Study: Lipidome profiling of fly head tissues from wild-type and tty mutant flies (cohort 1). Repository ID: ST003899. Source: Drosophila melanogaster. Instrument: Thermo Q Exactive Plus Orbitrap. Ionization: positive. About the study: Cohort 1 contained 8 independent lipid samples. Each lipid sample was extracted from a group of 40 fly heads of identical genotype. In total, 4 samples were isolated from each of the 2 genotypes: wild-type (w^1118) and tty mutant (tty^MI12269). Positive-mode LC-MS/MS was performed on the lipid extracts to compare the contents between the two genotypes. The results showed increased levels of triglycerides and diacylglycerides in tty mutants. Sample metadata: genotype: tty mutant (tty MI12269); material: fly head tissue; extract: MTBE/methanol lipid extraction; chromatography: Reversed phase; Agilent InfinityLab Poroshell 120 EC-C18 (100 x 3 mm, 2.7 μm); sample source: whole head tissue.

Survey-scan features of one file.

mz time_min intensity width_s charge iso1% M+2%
520.491 13.15 1.5e5 19 - - -
368.264 13.15 1.3e5 9 - - -
648.912 13.15 1.2e5 7 - - -
572.525 13.15 1.1e5 8 - - -
854.575 13.15 1.1e5 4 - - -
883.609 13.16 1.5e5 7 - - -
802.615 13.16 1.3e5 14 - - -
781.874 13.16 1.2e5 7 - - -
766.520 13.16 8.5e4 4 - - -
397.346 13.17 3.7e5 7 1 28 -
516.426 13.17 3.5e5 7 1 39 -
820.524 13.17 1.6e5 10 - - -
428.891 13.17 1.3e5 8 - - -
701.495 13.17 7.1e4 4 - - -
684.514 13.18 3.0e5 8 - - -
605.551 13.18 2.8e5 11 1 57 -
430.389 13.18 2.5e5 8 - - -
573.463 13.18 2.1e5 6 1 52 -
794.061 13.18 1.1e5 5 - - -
783.272 13.18 8.3e4 3 - - -
644.521 13.18 8.2e4 3 - - -
815.627 13.19 3.2e5 11 - - -
589.555 13.19 8.4e4 2 - - -
691.538 13.19 3.3e5 6 1 52 -
507.402 13.19 2.3e5 11 - - -
769.053 13.19 1.6e5 6 - - -
515.450 13.19 1.6e5 13 - - -
743.586 13.19 1.5e5 6 - - -
833.674 13.19 1.4e5 7 - - -
363.228 13.19 1.0e5 4 - - -
520.436 13.19 1.0e5 5 - - -
308.279 13.19 9.7e4 10 - - -
774.564 13.20 1.2e5 9 - - -
801.611 13.21 2.9e5 4 - - -
327.008 13.21 1.4e5 5 - - -
530.478 13.21 1.2e5 7 - - -
307.248 13.21 9.5e4 7 - - -
554.442 13.21 8.8e4 4 - - -
796.584 13.22 5.1e5 13 - - -
492.478 13.22 1.6e5 11 - - -
510.488 13.23 4.9e5 9 - - -
573.473 13.23 3.2e5 6 - - -
769.537 13.23 1.5e5 10 - - -
731.927 13.23 9.3e4 5 - - -
486.423 13.24 3.1e5 6 - - -
552.462 13.24 1.5e5 11 - - -
733.188 13.24 1.1e5 6 - - -
674.531 13.25 2.4e5 12 - - -
797.588 13.25 2.5e5 9 - - -
703.538 13.25 2.0e5 15 1 50 -
722.512 13.26 4.2e5 6 1 28 -
682.561 13.26 2.8e5 7 - - -
764.510 13.26 2.6e5 8 - - -
573.472 13.26 1.4e5 11 - - -
534.488 13.27 1.4e5 5 - - -
599.478 13.28 3.0e5 6 - - -
599.489 13.28 2.8e5 13 - - -
827.626 13.29 4.7e5 6 1 56 -
778.478 13.29 1.5e5 6 - - -
540.462 13.29 1.1e5 7 - - -
538.519 13.29 9.9e4 3 - - -
777.610 13.31 2.4e5 9 - - -
724.528 13.31 2.3e5 8 - - -
600.487 13.31 2.2e5 16 - - -
308.279 13.31 1.4e5 4 - - -
741.166 13.31 1.0e5 7 - - -
651.258 13.31 9.6e4 5 - - -
550.491 13.32 4.7e5 8 1 25 -
722.561 13.32 4.6e5 11 - - -
600.507 13.32 4.5e5 10 - - -
791.626 13.32 3.9e5 9 - - -
859.690 13.32 3.0e5 10 - - -
550.468 13.32 2.2e5 4 - - -
549.462 13.33 2.6e5 7 - - -
434.284 13.33 1.5e5 8 - - -
817.577 13.34 4.1e5 13 - - -
599.475 13.34 2.7e5 4 - - -
770.062 13.35 3.9e5 5 - - -
694.519 13.35 2.9e5 7 - - -
792.630 13.35 2.3e5 8 - - -
540.159 13.35 2.2e5 6 - - -
769.558 13.36 2.4e5 10 - - -
629.187 13.36 1.1e5 5 - - -
493.425 13.37 3.7e5 10 - - -
665.550 13.37 3.4e5 9 - - -
724.573 13.37 2.5e5 9 - - -
845.674 13.37 1.8e5 6 - - -
550.462 13.37 1.5e5 9 - - -
760.238 13.37 1.5e5 5 - - -
860.694 13.38 2.8e5 8 - - -
796.526 13.38 2.1e5 5 - - -
425.362 13.38 1.5e5 4 - - -
757.914 13.38 1.4e5 6 - - -
549.473 13.38 4.2e5 4 1 46 -
542.442 13.38 2.3e5 8 1 39 -
702.589 13.39 3.7e5 6 1 63 -
379.336 13.39 1.1e5 3 - - -
759.234 13.40 2.7e5 8 - - -
816.623 13.40 2.0e5 11 - - -
511.436 13.41 2.0e5 15 - - -
714.588 13.41 2.0e5 9 - - -
481.425 13.41 1.6e5 14 - - -
533.884 13.43 1.6e5 12 - - -
757.899 13.43 1.5e5 8 - - -
494.429 13.44 2.0e5 5 - - -
577.510 13.44 1.9e5 13 - - -
756.623 13.44 2.4e5 10 - - -
677.549 13.45 2.0e5 6 - - -
599.478 13.45 2.0e5 6 - - -
754.478 13.46 1.6e5 9 - - -
576.481 13.46 1.6e5 4 - - -
715.911 13.46 1.4e5 10 - - -
717.131 13.46 1.4e5 7 - - -
536.504 13.48 4.7e5 10 1 29 -
576.492 13.48 2.4e5 10 - - -
669.533 13.50 2.4e5 8 - - -
555.518 13.50 2.2e5 11 - - -
583.476 13.50 2.1e5 9 - - -
708.577 13.51 2.5e5 8 - - -
650.512 13.51 1.6e5 10 - - -
702.534 13.51 2.4e5 10 - - -
670.536 13.52 1.8e5 5 - - -
308.279 13.53 9.8e4 4 - - -
575.491 13.54 4.1e5 4 1 50 -
327.008 13.54 1.2e5 7 - - -
709.581 13.54 1.2e5 8 - - -
842.638 13.54 1.1e5 4 - - -
743.176 13.54 9.8e4 5 - - -
601.503 13.55 3.8e5 9 - - -
796.593 13.55 3.5e5 10 - - -
786.528 13.55 2.3e5 11 - - -
766.526 13.55 1.7e5 13 - - -
885.705 13.55 1.3e5 4 - - -
432.885 13.56 1.1e5 4 - - -
425.362 13.56 1.0e5 4 - - -
599.482 13.56 9.8e4 3 - - -
713.560 13.57 2.4e5 10 - - -
711.567 13.57 2.2e5 8 - - -
731.570 13.57 1.9e5 13 - - -
726.504 13.57 1.2e5 4 - - -
726.587 13.57 5.0e5 7 - - -
718.573 13.57 2.9e5 9 - - -
576.481 13.57 2.1e5 8 - - -
794.568 13.57 1.1e5 4 - - -
543.482 13.58 2.2e5 13 - - -
724.527 13.58 1.6e5 11 1 62 -
387.399 13.58 8.5e4 3 - - -
770.613 13.60 4.3e5 10 - - -
465.430 13.60 4.1e5 10 - - -
799.604 13.60 3.3e5 13 - - -
472.509 13.60 1.8e5 10 - - -
726.544 13.61 4.5e5 12 1 54 -
810.601 13.61 4.3e5 10 - - -
844.661 13.61 3.2e5 10 - - -
601.489 13.61 3.0e5 10 - - -
575.480 13.62 1.6e5 9 - - -
568.457 13.62 1.5e5 5 - - -
829.643 13.63 4.5e5 11 1 61 -
601.506 13.63 3.7e5 3 1 60 -
765.601 13.63 1.2e5 7 - - -
741.893 13.63 1.1e5 10 - - -
677.560 13.64 2.1e5 5 - - -
466.434 13.64 1.9e5 6 - - -
448.350 13.64 1.1e5 4 - - -
861.705 13.64 2.1e5 9 - - -
710.592 13.64 1.1e5 6 - - -
790.679 13.65 2.2e5 6 - - -
811.603 13.65 2.2e5 10 - - -
602.494 13.65 8.5e4 3 - - -
538.347 13.66 3.6e5 9 - - -
405.409 13.66 3.0e5 7 1 33 -
549.544 13.66 2.9e5 11 - - -
539.350 13.66 2.3e5 3 - - -
671.548 13.66 2.3e5 6 - - -
752.521 13.66 2.0e5 3 - - -
558.510 13.66 1.3e5 3 - - -
594.945 13.66 1.3e5 7 - - -
326.198 13.66 1.3e5 5 - - -
325.195 13.67 2.6e5 5 - - -
387.398 13.67 1.3e5 6 - - -
792.575 13.67 1.2e5 5 - - -
693.571 13.68 1.5e5 7 - - -
746.614 13.69 3.6e5 10 - - -
444.277 13.69 2.9e5 10 - - -
768.553 13.69 2.3e5 12 - - -
818.591 13.69 2.0e5 11 - - -
548.526 13.69 1.8e5 11 - - -
730.610 13.69 1.8e5 9 - - -
614.179 13.69 1.5e5 9 - - -
344.157 13.70 1.3e5 13 - - -
759.918 13.70 1.2e5 7 - - -
568.530 13.70 9.2e4 6 - - -
514.455 13.70 2.3e5 8 - - -
747.618 13.71 1.8e5 13 - - -
338.350 13.71 1.2e5 11 - - -
578.508 13.72 3.5e5 8 - - -
535.434 13.72 1.7e5 7 - - -
569.497 13.72 1.3e5 19 - - -
459.424 13.73 3.3e5 6 - - -
337.346 13.73 3.0e5 10 - - -
562.519 13.73 1.5e5 4 - - -
578.497 13.73 1.5e5 7 - - -
441.394 13.73 1.1e5 7 - - -
432.885 13.73 1.1e5 4 - - -
625.624 13.73 9.9e4 5 - - -
540.526 13.74 2.4e5 7 - - -
550.529 13.74 9.3e4 3 - - -
368.264 13.74 8.7e4 7 - - -
557.533 13.74 7.8e4 5 - - -
577.505 13.75 5.1e5 5 - - -
613.181 13.75 4.2e5 10 - - -
521.512 13.75 4.0e5 10 1 30 -
550.218 13.75 3.8e5 10 - - -
568.494 13.75 2.8e5 15 - - -
607.513 13.75 2.6e5 9 - - -
577.488 13.75 2.1e5 15 - - -
602.499 13.75 1.8e5 4 - - -
769.556 13.75 1.5e5 9 - - -
717.928 13.75 1.4e5 10 - - -
708.545 13.75 1.2e5 9 - - -
719.156 13.75 1.1e5 8 - - -
383.367 13.75 6.7e4 8 - - -
327.008 13.76 1.4e5 10 - - -
799.612 13.76 2.8e5 9 - - -
540.471 13.76 1.7e5 5 - - -
576.507 13.76 1.2e5 3 - - -
363.228 13.76 1.0e5 9 - - -
629.181 13.76 7.7e4 5 - - -
579.510 13.78 1.0e5 2 - - -
451.451 13.78 8.5e4 5 - - -
704.550 13.79 4.3e5 10 - - -
887.721 13.79 1.2e5 5 - - -
873.706 13.79 9.9e4 2 - - -
579.499 13.79 8.8e4 5 - - -
539.467 13.80 4.3e5 7 - - -
781.556 13.80 1.1e5 3 - - -
550.556 13.80 9.3e4 3 - - -
707.542 13.81 4.8e5 10 - - -
561.449 13.81 1.6e5 7 - - -
540.535 13.82 2.7e5 11 1 57 -
545.497 13.83 2.2e5 10 - - -
743.912 13.83 1.1e5 10 - - -
790.613 13.83 3.8e5 13 - - -
705.581 13.83 3.2e5 5 - - -
551.218 13.83 1.6e5 9 - - -
847.680 13.83 1.6e5 9 - - -
448.350 13.83 1.2e5 12 - - -
578.512 13.83 6.7e4 6 - - -
604.522 13.84 2.9e5 15 1 40 -
601.504 13.84 1.2e5 2 - - -
626.572 13.84 1.2e5 10 - - -
307.248 13.84 1.0e5 11 - - -
594.509 13.85 2.1e5 9 - - -
720.589 13.85 2.0e5 10 - - -
559.503 13.85 9.2e4 5 - - -
550.541 13.85 7.8e4 5 - - -
565.483 13.88 2.5e5 10 - - -
717.580 13.88 1.2e5 2 - - -
475.378 13.88 1.1e5 6 - - -
771.609 13.89 2.9e5 11 - - -
416.446 13.89 1.5e5 8 - - -
831.685 13.89 1.3e5 10 - - -
432.332 13.89 8.3e4 4 - - -
633.529 13.89 2.3e5 7 - - -
577.506 13.89 2.1e5 6 - - -
558.473 13.89 1.4e5 13 - - -
344.157 13.89 1.3e5 7 - - -
509.457 13.89 1.3e5 11 - - -
755.620 13.89 1.0e5 9 - - -
603.520 13.90 3.1e5 10 - - -
351.362 13.90 9.7e4 6 - - -
442.462 13.90 8.4e4 11 - - -
564.535 13.91 2.3e5 9 - - -
801.620 13.92 3.2e5 12 - - -
588.520 13.92 2.4e5 4 - - -
736.609 13.92 1.5e5 9 - - -
605.541 13.92 1.3e5 9 - - -
745.202 13.92 1.3e5 12 - - -
595.513 13.92 1.2e5 8 - - -
591.535 13.92 1.0e5 10 - - -
813.619 13.93 3.7e5 13 - - -
768.541 13.93 2.7e5 8 - - -
312.261 13.93 1.7e5 12 - - -
729.186 13.93 1.3e5 8 - - -
585.519 13.93 1.2e5 8 - - -
536.476 13.93 8.4e4 4 - - -
815.664 13.94 4.9e5 11 1 59 -
603.505 13.94 4.4e5 2 1 30 -
552.535 13.94 4.2e5 6 1 39 -
596.489 13.94 3.9e5 8 1 31 -
547.472 13.94 3.6e5 13 1 43 -
772.629 13.94 2.2e5 5 - - -
577.491 13.94 1.4e5 9 - - -
400.254 13.94 7.5e4 3 - - -
365.378 13.94 6.1e4 4 - - -
679.546 13.95 3.8e5 9 - - -
588.543 13.95 3.3e5 12 - - -
587.465 13.96 1.7e5 9 - - -
802.599 13.96 1.3e5 7 - - -
588.511 13.96 8.7e4 7 - - -
846.678 13.96 4.4e5 12 - - -
584.562 13.96 2.3e5 6 - - -
534.525 13.96 1.4e5 12 - - -
403.233 13.96 8.3e4 13 - - -
706.595 13.97 1.2e5 6 - - -
427.378 13.97 7.3e4 5 - - -
572.540 13.97 7.1e4 4 - - -
591.499 13.98 1.3e5 8 - - -
781.555 13.98 1.2e5 3 - - -
550.629 13.98 1.1e5 8 - - -
748.611 13.98 8.8e4 11 - - -
605.525 13.98 8.7e4 3 - - -
624.641 13.98 8.0e4 4 - - -
720.599 13.99 3.1e5 6 - - -
754.575 13.99 1.6e5 13 - - -
588.529 13.99 1.5e5 12 - - -
529.462 13.99 1.4e5 4 - - -
500.540 13.99 1.1e5 13 - - -
430.259 13.99 9.7e4 4 - - -
356.279 13.99 8.5e4 9 - - -
565.539 13.99 8.3e4 7 - - -
388.212 14.00 8.7e4 2 - - -
700.573 14.00 7.5e4 5 - - -
319.000 14.00 5.9e4 3 - - -
587.521 14.01 2.3e5 6 - - -
578.551 14.01 1.2e5 12 - - -
688.198 14.02 2.3e5 10 1 43 -
584.489 14.02 1.3e5 7 - - -
627.234 14.02 1.1e5 9 - - -
611.534 14.02 9.9e4 7 - - -
564.518 14.02 7.0e4 7 - - -
337.274 14.02 2.3e5 12 - - -
535.472 14.02 1.5e5 12 - - -
811.601 14.02 9.5e4 15 - - -
400.254 14.02 7.6e4 5 - - -
736.543 14.03 1.7e5 8 - - -
705.590 14.03 1.5e5 3 - - -
721.508 14.03 1.2e5 10 - - -
368.264 14.03 1.1e5 5 - - -
774.645 14.03 9.8e4 5 - - -
577.575 14.03 9.1e4 3 - - -
755.578 14.03 9.1e4 3 - - -
553.483 14.03 8.0e4 17 - - -
765.609 14.04 4.4e5 11 - - -
707.569 14.04 2.8e5 9 - - -
739.572 14.04 2.2e5 8 - - -
591.948 14.04 9.3e4 8 - - -
754.537 14.04 5.6e4 5 - - -
625.237 14.05 3.7e5 11 - - -
743.606 14.05 1.3e5 18 - - -
613.480 14.05 1.2e5 10 - - -
434.882 14.05 1.1e5 6 - - -
620.525 14.05 6.8e4 5 - - -
528.499 14.05 6.1e4 6 - - -
576.572 14.06 1.6e5 6 - - -
528.536 14.06 8.2e4 3 - - -
766.581 14.07 3.7e5 8 - - -
514.556 14.07 3.0e5 9 - - -
444.275 14.07 6.5e4 4 - - -
742.573 14.08 4.5e5 9 1 43 -
708.512 14.08 3.1e5 10 1 54 -
626.233 14.08 2.7e5 8 - - -
667.672 14.08 2.6e5 9 - - -
810.598 14.08 2.2e5 6 - - -
563.540 14.08 1.6e5 9 - - -
590.534 14.08 1.4e5 2 - - -
654.659 14.08 1.4e5 5 - - -
590.547 14.08 1.2e5 11 - - -
327.253 14.08 1.1e5 16 - - -
339.362 14.08 8.9e4 6 - - -
359.315 14.08 8.7e4 6 - - -
563.916 14.08 7.6e4 4 - - -
574.495 14.08 1.9e5 9 - - -
622.504 14.08 1.8e5 9 1 42 -
606.537 14.08 1.8e5 4 - - -
589.531 14.08 1.7e5 5 - - -
605.525 14.08 1.4e5 6 - - -
537.166 14.08 7.8e4 6 - - -
769.536 14.08 7.3e4 5 - - -
486.452 14.08 6.6e4 6 - - -
776.618 14.09 5.0e5 15 - - -
833.674 14.09 1.8e5 6 - - -
560.516 14.09 1.5e5 7 - - -
569.561 14.09 1.3e5 13 - - -
737.545 14.09 9.2e4 8 - - -
642.568 14.09 9.1e4 11 - - -
767.583 14.09 8.4e4 5 - - -
482.493 14.09 7.9e4 6 - - -
384.295 14.09 7.3e4 6 - - -
306.264 14.09 5.4e4 9 - - -
515.560 14.10 1.1e5 7 - - -
1133.098 14.10 7.2e4 4 - - -
605.550 14.11 3.6e5 11 - - -
636.547 14.11 2.9e5 10 - - -
541.483 14.11 1.5e5 8 - - -
530.529 14.11 5.6e4 4 - - -
847.690 14.12 2.6e5 10 - - -
496.509 14.12 1.4e5 16 - - -
600.521 14.12 9.5e4 6 - - -
686.556 14.12 7.7e4 9 - - -
